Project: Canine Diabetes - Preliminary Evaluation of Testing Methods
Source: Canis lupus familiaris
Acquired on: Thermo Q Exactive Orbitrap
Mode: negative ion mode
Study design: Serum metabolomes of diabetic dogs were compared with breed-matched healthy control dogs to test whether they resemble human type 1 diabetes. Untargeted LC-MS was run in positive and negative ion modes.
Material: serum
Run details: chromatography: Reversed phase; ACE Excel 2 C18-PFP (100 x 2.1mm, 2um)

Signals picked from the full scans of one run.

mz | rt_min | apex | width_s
227.1038 | 7.42 | 9.0e4 | 3
274.9861 | 7.42 | 8.3e4 | 6
230.9967 | 7.42 | 7.9e4 | 4
343.0708 | 7.42 | 7.1e4 | 4
248.9848 | 7.42 | 7.1e4 | 6
85.0653 | 7.42 | 6.8e4 | 6
373.1101 | 7.42 | 6.5e4 | 5
170.0823 | 7.42 | 5.9e4 | 6
241.0843 | 7.42 | 5.7e4 | 3
200.0928 | 7.42 | 5.3e4 | 7
199.1086 | 7.42 | 4.7e4 | 7
243.0984 | 7.42 | 4.4e4 | 7
254.9283 | 7.42 | 4.3e4 | 3
164.9469 | 7.42 | 4.1e4 | 4
349.0882 | 7.42 | 4.0e4 | 5
209.0930 | 7.42 | 3.8e4 | 7
303.0033 | 7.42 | 3.4e4 | 5
332.1502 | 7.44 | 4.0e5 | 3
246.0770 | 7.44 | 2.7e5 | 3
202.0873 | 7.44 | 2.3e5 | 3
186.0771 | 7.44 | 1.9e5 | 7
265.0304 | 7.44 | 1.9e5 | 7
110.0247 | 7.44 | 1.3e5 | 20
115.0765 | 7.44 | 1.0e5 | 6
170.8710 | 7.44 | 7.5e4 | 12
224.1038 | 7.44 | 7.2e4 | 6
221.0122 | 7.44 | 6.3e4 | 3
188.0929 | 7.44 | 6.0e4 | 6
172.8679 | 7.44 | 4.0e4 | 14
91.0297 | 7.44 | 3.8e4 | 47
174.1135 | 7.44 | 3.7e4 | 7
333.0178 | 7.44 | 3.6e4 | 6
126.8811 | 7.44 | 3.4e4 | 12
174.0772 | 7.44 | 3.4e4 | 6
151.0400 | 7.45 | 1.5e5 | 4
199.0597 | 7.45 | 5.7e4 | 4
214.0332 | 7.45 | 5.6e4 | 4
203.9972 | 7.45 | 4.6e4 | 3
101.0605 | 7.45 | 4.2e4 | 6
239.0093 | 7.46 | 1.4e5 | 2
204.0300 | 7.46 | 1.0e5 | 2
247.0280 | 7.46 | 9.2e4 | 3
172.0981 | 7.46 | 5.4e4 | 2
217.0176 | 7.48 | 1.7e5 | 7
311.0086 | 7.48 | 1.3e5 | 3
230.1032 | 7.48 | 1.1e5 | 3
368.0984 | 7.48 | 9.3e4 | 3
202.1085 | 7.48 | 8.3e4 | 3
279.0985 | 7.51 | 2.1e5 | 3
144.0456 | 7.51 | 1.7e5 | 3
155.0352 | 7.51 | 5.2e4 | 3
216.0665 | 7.52 | 4.1e5 | 3
242.9433 | 7.52 | 4.0e5 | 79
227.1038 | 7.52 | 3.9e5 | 3
146.9386 | 7.52 | 2.5e5 | 79
262.0719 | 7.52 | 2.5e5 | 3
158.9786 | 7.52 | 1.4e5 | 78
310.9313 | 7.52 | 8.1e4 | 64
295.0921 | 7.52 | 3.6e4 | 3
190.9284 | 7.53 | 3.7e5 | 79
230.9968 | 7.53 | 2.1e5 | 4
234.9740 | 7.53 | 2.0e5 | 3
208.0616 | 7.53 | 1.7e5 | 3
423.0868 | 7.53 | 1.4e5 | 3
231.0874 | 7.53 | 5.8e4 | 3
101.0606 | 7.53 | 5.1e4 | 3
258.9151 | 7.53 | 4.4e4 | 48
197.9632 | 7.53 | 4.3e4 | 9
164.9272 | 7.55 | 4.6e5 | 79
245.9899 | 7.55 | 1.8e5 | 3
178.9490 | 7.55 | 7.9e4 | 80
232.9145 | 7.55 | 7.6e4 | 10
174.0560 | 7.56 | 4.8e5 | 7
157.0506 | 7.56 | 2.9e5 | 3
166.9243 | 7.56 | 1.5e5 | 78
172.0980 | 7.56 | 1.2e5 | 3
248.9604 | 7.56 | 1.1e5 | 64
304.9141 | 7.56 | 1.0e5 | 77
172.0406 | 7.56 | 8.5e4 | 3
169.0508 | 7.56 | 6.7e4 | 3
136.9098 | 7.56 | 3.8e4 | 74
316.9477 | 7.56 | 3.3e4 | 12
144.0455 | 7.58 | 1.8e5 | 3
290.0644 | 7.58 | 8.3e4 | 3
180.8996 | 7.58 | 8.2e4 | 79
170.9444 | 7.58 | 5.5e4 | 9
431.1458 | 7.58 | 3.3e4 | 5
131.0714 | 7.59 | 3.7e5 | 4
156.0667 | 7.61 | 4.1e5 | 4
259.9690 | 7.61 | 3.1e5 | 3
245.1028 | 7.61 | 1.5e5 | 3
251.0672 | 7.61 | 1.1e5 | 3
295.0913 | 7.61 | 1.1e5 | 3
199.0608 | 7.61 | 3.7e4 | 8
251.0181 | 7.62 | 4.8e5 | 3
116.0503 | 7.62 | 3.5e5 | 3
132.9951 | 7.62 | 2.3e5 | 4
152.0466 | 7.62 | 2.2e5 | 78
116.0353 | 7.62 | 1.5e5 | 115
97.0041 | 7.62 | 1.2e5 | 6
494.1442 | 7.62 | 1.2e5 | 2
225.0634 | 7.62 | 1.1e5 | 4
118.9986 | 7.62 | 1.0e5 | 4
74.0240 | 7.62 | 9.8e4 | 4
301.0596 | 7.62 | 9.6e4 | 3
296.0228 | 7.62 | 8.3e4 | 3
215.0923 | 7.62 | 7.8e4 | 4
210.9721 | 7.62 | 7.8e4 | 4
124.0517 | 7.62 | 7.4e4 | 112
155.0463 | 7.62 | 7.2e4 | 91
148.0517 | 7.62 | 6.9e4 | 71
315.0592 | 7.62 | 5.7e4 | 3
166.0621 | 7.62 | 5.4e4 | 66
222.9742 | 7.62 | 5.4e4 | 4
177.0412 | 7.62 | 5.4e4 | 4
163.0625 | 7.62 | 5.3e4 | 78
154.0622 | 7.62 | 4.3e4 | 58
293.0514 | 7.62 | 3.8e4 | 4
126.9050 | 7.62 | 3.6e4 | 39
265.0570 | 7.62 | 3.5e4 | 8
219.0876 | 7.62 | 3.4e4 | 3
198.0519 | 7.62 | 3.4e4 | 4
160.0251 | 7.62 | 3.3e4 | 3
163.0253 | 7.62 | 3.3e4 | 3
176.0464 | 7.62 | 3.2e4 | 17
220.9395 | 7.63 | 3.9e5 | 6
165.0192 | 7.63 | 3.7e5 | 3
212.0719 | 7.63 | 3.6e5 | 2
348.1301 | 7.63 | 3.0e5 | 4
279.0986 | 7.63 | 3.0e5 | 3
497.1415 | 7.63 | 2.6e5 | 3
175.0613 | 7.63 | 2.4e5 | 4
122.0361 | 7.63 | 2.0e5 | 85
201.0672 | 7.63 | 1.8e5 | 3
187.0613 | 7.63 | 1.7e5 | 3
188.9866 | 7.63 | 1.4e5 | 4
180.9999 | 7.63 | 1.4e5 | 3
219.0776 | 7.63 | 1.3e5 | 3
117.0194 | 7.63 | 9.5e4 | 4
140.0466 | 7.63 | 9.5e4 | 82
127.0514 | 7.63 | 9.2e4 | 92
164.0466 | 7.63 | 9.1e4 | 69
507.0978 | 7.63 | 8.4e4 | 3
129.0307 | 7.63 | 7.7e4 | 21
97.0404 | 7.63 | 7.7e4 | 99
126.0310 | 7.63 | 7.0e4 | 89
180.0415 | 7.63 | 6.9e4 | 91
717.1988 | 7.63 | 6.7e4 | 3
377.0305 | 7.63 | 6.6e4 | 3
323.0416 | 7.63 | 6.5e4 | 3
137.0241 | 7.63 | 6.1e4 | 3
233.0124 | 7.63 | 5.5e4 | 3
559.1121 | 7.63 | 5.3e4 | 3
107.0361 | 7.63 | 5.2e4 | 103
94.9804 | 7.63 | 5.1e4 | 5
487.1133 | 7.63 | 5.1e4 | 3
82.9537 | 7.63 | 5.1e4 | 5
120.0568 | 7.63 | 4.9e4 | 97
150.0309 | 7.63 | 4.6e4 | 76
215.0021 | 7.63 | 4.5e4 | 5
170.0572 | 7.63 | 4.3e4 | 7
231.0876 | 7.63 | 4.3e4 | 5
129.0195 | 7.63 | 4.2e4 | 4
145.0619 | 7.63 | 3.8e4 | 6
155.0715 | 7.63 | 3.7e4 | 8
497.0689 | 7.63 | 3.7e4 | 3
150.0673 | 7.63 | 3.6e4 | 43
243.0875 | 7.63 | 3.6e4 | 2
142.0146 | 7.63 | 3.6e4 | 7
157.0618 | 7.63 | 3.5e4 | 7
148.9547 | 7.63 | 3.3e4 | 4
339.0573 | 7.64 | 3.2e5 | 5
173.0930 | 7.64 | 3.0e5 | 3
130.0874 | 7.64 | 2.5e5 | 3
258.0984 | 7.64 | 1.6e5 | 2
136.0402 | 7.64 | 1.6e5 | 3
175.0250 | 7.64 | 1.6e5 | 3
113.0243 | 7.64 | 1.3e5 | 4
349.0126 | 7.64 | 1.2e5 | 5
238.9633 | 7.64 | 1.1e5 | 3
401.0276 | 7.64 | 8.3e4 | 4
259.1189 | 7.64 | 7.7e4 | 3
329.0289 | 7.64 | 7.5e4 | 4
202.0720 | 7.64 | 7.2e4 | 5
269.0683 | 7.64 | 6.7e4 | 2
294.1015 | 7.64 | 5.7e4 | 4
328.9557 | 7.64 | 3.6e4 | 4
173.0820 | 7.66 | 1.2e5 | 4
286.0023 | 7.66 | 3.9e4 | 3
216.0300 | 7.67 | 1.2e5 | 4
273.0128 | 7.67 | 6.2e4 | 3
261.0073 | 7.67 | 5.6e4 | 3
193.0351 | 7.67 | 4.7e4 | 4
226.0276 | 7.69 | 2.9e5 | 3
317.9930 | 7.69 | 2.7e5 | 3
245.9938 | 7.69 | 2.4e5 | 3
324.0100 | 7.69 | 1.3e5 | 3
228.0246 | 7.69 | 9.5e4 | 3
385.9805 | 7.69 | 8.4e4 | 3
245.1029 | 7.69 | 8.3e4 | 3
300.0126 | 7.69 | 8.1e4 | 3
304.0438 | 7.69 | 7.5e4 | 3
247.9908 | 7.69 | 7.3e4 | 3
178.9776 | 7.69 | 6.6e4 | 62
170.8333 | 7.69 | 5.0e4 | 26
171.0665 | 7.69 | 4.9e4 | 4
307.9648 | 7.69 | 4.2e4 | 3
215.0824 | 7.69 | 3.7e4 | 7
234.0404 | 7.69 | 3.5e4 | 3
259.1084 | 7.70 | 2.3e5 | 2
217.0176 | 7.70 | 8.6e4 | 5
198.9363 | 7.70 | 7.8e4 | 53
252.9847 | 7.70 | 4.1e4 | 3
243.9918 | 7.70 | 3.3e4 | 3
184.0616 | 7.72 | 3.5e5 | 3
182.0459 | 7.72 | 3.5e5 | 3
127.0402 | 7.72 | 1.0e5 | 3
228.0514 | 7.72 | 9.9e4 | 3
123.0326 | 7.72 | 8.2e4 | 3
183.0543 | 7.72 | 8.1e4 | 3
151.0400 | 7.73 | 4.7e4 | 3
136.9324 | 7.73 | 3.6e4 | 33
249.0879 | 7.74 | 1.0e5 | 3
231.9920 | 7.74 | 4.3e4 | 4
222.0803 | 7.74 | 3.7e4 | 5
292.0860 | 7.74 | 3.3e4 | 6
186.0773 | 7.76 | 4.5e4 | 4
279.9897 | 7.76 | 3.2e4 | 4
200.9862 | 7.79 | 4.3e5 | 4
146.9611 | 7.79 | 2.1e5 | 141
240.9280 | 7.79 | 5.1e4 | 34
233.1031 | 7.79 | 3.9e4 | 4
235.0257 | 7.80 | 1.8e5 | 5
199.0589 | 7.80 | 1.5e5 | 7
270.9893 | 7.80 | 6.3e4 | 3
270.0077 | 7.80 | 5.5e4 | 4
345.0397 | 7.80 | 5.1e4 | 4
296.9959 | 7.80 | 4.6e4 | 3
79.9566 | 7.80 | 4.5e4 | 5
224.9969 | 7.80 | 4.3e4 | 4
261.0290 | 7.80 | 4.1e4 | 5
259.9691 | 7.80 | 3.5e4 | 3
130.0874 | 7.82 | 3.0e5 | 3
173.0931 | 7.82 | 2.7e5 | 3
231.0331 | 7.82 | 9.1e4 | 3
137.0244 | 7.82 | 6.9e4 | 4
211.0612 | 7.83 | 2.3e5 | 3
202.0721 | 7.83 | 1.4e5 | 3
305.0333 | 7.83 | 7.2e4 | 3
229.0175 | 7.83 | 6.0e4 | 3
203.0563 | 7.83 | 5.6e4 | 4
156.8954 | 7.83 | 3.4e4 | 138
241.1194 | 7.85 | 7.1e4 | 5
203.0925 | 7.85 | 4.4e4 | 4
226.0873 | 7.86 | 1.5e5 | 3
181.0492 | 7.86 | 6.1e4 | 5
227.0918 | 7.86 | 4.2e4 | 5
170.0823 | 7.88 | 2.6e5 | 4
234.9739 | 7.88 | 1.1e5 | 4
171.0664 | 7.88 | 6.0e4 | 9
248.0961 | 7.88 | 4.1e4 | 4
183.0662 | 7.89 | 1.2e5 | 3
133.9680 | 7.89 | 6.3e4 | 104
231.9542 | 7.90 | 5.1e4 | 4
169.0507 | 7.90 | 4.5e4 | 4
125.0609 | 7.90 | 3.7e4 | 3
137.0244 | 7.92 | 2.7e5 | 4
173.0456 | 7.92 | 1.1e5 | 4
203.0827 | 7.92 | 8.5e4 | 4
190.0511 | 7.92 | 3.3e4 | 4
178.0509 | 7.93 | 1.9e5 | 4
243.1712 | 7.93 | 1.4e5 | 3
215.0326 | 7.93 | 6.8e4 | 25
127.0765 | 7.95 | 6.0e4 | 4
136.0404 | 7.96 | 4.7e4 | 4
359.0980 | 7.96 | 3.5e4 | 4
261.0878 | 7.98 | 2.8e5 | 3
157.0506 | 7.98 | 9.4e4 | 3
92.0250 | 7.98 | 8.5e4 | 10
290.0138 | 7.98 | 7.4e4 | 3
224.0216 | 7.98 | 7.4e4 | 3
349.0692 | 7.98 | 4.9e4 | 4
160.8421 | 7.99 | 4.2e5 | 26
162.8392 | 7.99 | 3.7e5 | 26
261.0290 | 7.99 | 1.9e5 | 4
189.0300 | 7.99 | 1.6e5 | 4
377.1464 | 7.99 | 1.2e5 | 4
267.0460 | 7.99 | 8.7e4 | 4
191.0269 | 7.99 | 5.7e4 | 4
153.0556 | 7.99 | 5.1e4 | 4
329.0165 | 7.99 | 5.0e4 | 4
216.0488 | 7.99 | 4.9e4 | 4
85.0654 | 7.99 | 4.5e4 | 4
224.0023 | 8.01 | 1.2e5 | 4
303.0178 | 8.01 | 4.8e4 | 4
218.9971 | 8.01 | 3.9e4 | 4
273.0913 | 8.02 | 1.5e5 | 4
266.8967 | 8.02 | 9.4e4 | 4
268.8945 | 8.02 | 8.9e4 | 4
275.0231 | 8.02 | 7.0e4 | 4
215.0922 | 8.02 | 5.0e4 | 5
164.0718 | 8.04 | 1.0e5 | 4
130.0874 | 8.05 | 2.2e5 | 3
302.0556 | 8.05 | 1.5e5 | 3
230.0563 | 8.05 | 1.4e5 | 3
241.1193 | 8.05 | 1.1e5 | 3
308.0732 | 8.05 | 9.6e4 | 3
459.1776 | 8.05 | 9.0e4 | 7
208.0743 | 8.05 | 5.9e4 | 3
370.0432 | 8.05 | 3.9e4 | 3
304.0861 | 8.07 | 3.8e4 | 3
230.9967 | 8.09 | 3.5e5 | 4
226.0697 | 8.09 | 2.7e5 | 4
203.0827 | 8.09 | 1.2e5 | 4
94.9247 | 8.09 | 4.1e4 | 47
345.0403 | 8.11 | 2.9e5 | 4
251.0591 | 8.11 | 2.5e5 | 4
351.0572 | 8.11 | 2.2e5 | 4
152.9785 | 8.11 | 1.8e5 | 209
203.0020 | 8.11 | 1.6e5 | 4
261.0879 | 8.11 | 1.5e5 | 4
171.0665 | 8.11 | 1.3e5 | 4
127.0765 | 8.11 | 1.2e5 | 4
286.0889 | 8.11 | 1.0e5 | 4
203.0926 | 8.11 | 8.9e4 | 4
253.0564 | 8.11 | 8.5e4 | 3
361.0130 | 8.11 | 7.3e4 | 4
413.0278 | 8.11 | 6.8e4 | 4
154.9742 | 8.11 | 6.4e4 | 203
143.0714 | 8.11 | 6.0e4 | 4
239.0558 | 8.11 | 4.3e4 | 4
153.0194 | 8.13 | 2.3e5 | 4
230.9558 | 8.13 | 7.3e4 | 63
242.9966 | 8.14 | 2.9e5 | 5
215.0920 | 8.14 | 1.3e5 | 3
440.2513 | 8.14 | 6.6e4 | 3
135.0450 | 8.14 | 6.6e4 | 4
201.1132 | 8.15 | 8.3e4 | 3
306.1016 | 8.17 | 3.6e5 | 4
201.0768 | 8.17 | 1.9e5 | 4
233.0065 | 8.17 | 4.7e4 | 4
185.0278 | 8.18 | 2.6e5 | 4
163.0437 | 8.18 | 1.4e5 | 4
277.0020 | 8.18 | 6.7e4 | 4
258.9916 | 8.21 | 4.1e4 | 4
936.9654 | 8.21 | 3.6e4 | 3
208.0745 | 8.23 | 4.4e5 | 3
308.0726 | 8.23 | 3.3e5 | 4
232.0533 | 8.23 | 1.5e5 | 4
370.0431 | 8.23 | 1.3e5 | 4
210.0712 | 8.23 | 1.3e5 | 3
457.2080 | 8.23 | 9.0e4 | 3
284.0751 | 8.23 | 8.5e4 | 2
318.0282 | 8.23 | 7.7e4 | 3
292.0271 | 8.23 | 7.2e4 | 4
298.0441 | 8.23 | 4.7e4 | 3
376.0602 | 8.23 | 3.4e4 | 3
232.1168 | 8.24 | 1.6e5 | 3
407.0894 | 8.24 | 1.4e5 | 3
231.0330 | 8.24 | 1.4e5 | 5
79.9566 | 8.24 | 7.4e4 | 5
210.9939 | 8.24 | 4.3e4 | 5
279.9895 | 8.25 | 3.9e5 | 4
306.1016 | 8.25 | 1.8e5 | 3
158.0822 | 8.25 | 1.8e5 | 4
296.0232 | 8.25 | 1.1e5 | 4
145.0870 | 8.25 | 9.9e4 | 15
269.9609 | 8.25 | 8.6e4 | 4
341.9601 | 8.25 | 7.0e4 | 4
347.9771 | 8.25 | 7.0e4 | 4
229.1082 | 8.25 | 5.7e4 | 4
296.9796 | 8.25 | 4.6e4 | 4
230.9967 | 8.28 | 1.7e5 | 4
154.8986 | 8.28 | 5.0e4 | 51
213.0768 | 8.28 | 3.4e4 | 6
203.0827 | 8.30 | 7.7e4 | 4
250.0720 | 8.30 | 7.1e4 | 3
230.1031 | 8.30 | 6.1e4 | 4
332.1253 | 8.31 | 1.1e5 | 3
171.0664 | 8.31 | 8.2e4 | 7
92.0250 | 8.31 | 7.8e4 | 4
257.1031 | 8.31 | 3.3e4 | 4
247.1186 | 8.32 | 1.8e5 | 4
185.0279 | 8.32 | 8.9e4 | 4
151.0401 | 8.32 | 7.5e4 | 4
245.0123 | 8.34 | 3.0e5 | 4
202.1085 | 8.34 | 2.3e5 | 4
213.9638 | 8.36 | 1.8e5 | 4
203.0019 | 8.36 | 1.5e5 | 4
222.9740 | 8.36 | 9.7e4 | 4
189.0770 | 8.36 | 4.8e4 | 4
308.1172 | 8.37 | 1.1e5 | 4
92.9276 | 8.37 | 6.1e4 | 67
530.2794 | 8.39 | 6.5e4 | 5
317.1240 | 8.39 | 3.2e4 | 3
215.0924 | 8.40 | 3.4e4 | 5
615.2291 | 8.41 | 1.4e5 | 3
185.0818 | 8.41 | 5.2e4 | 4
176.0717 | 8.41 | 3.5e4 | 3
202.1085 | 8.43 | 4.0e5 | 3
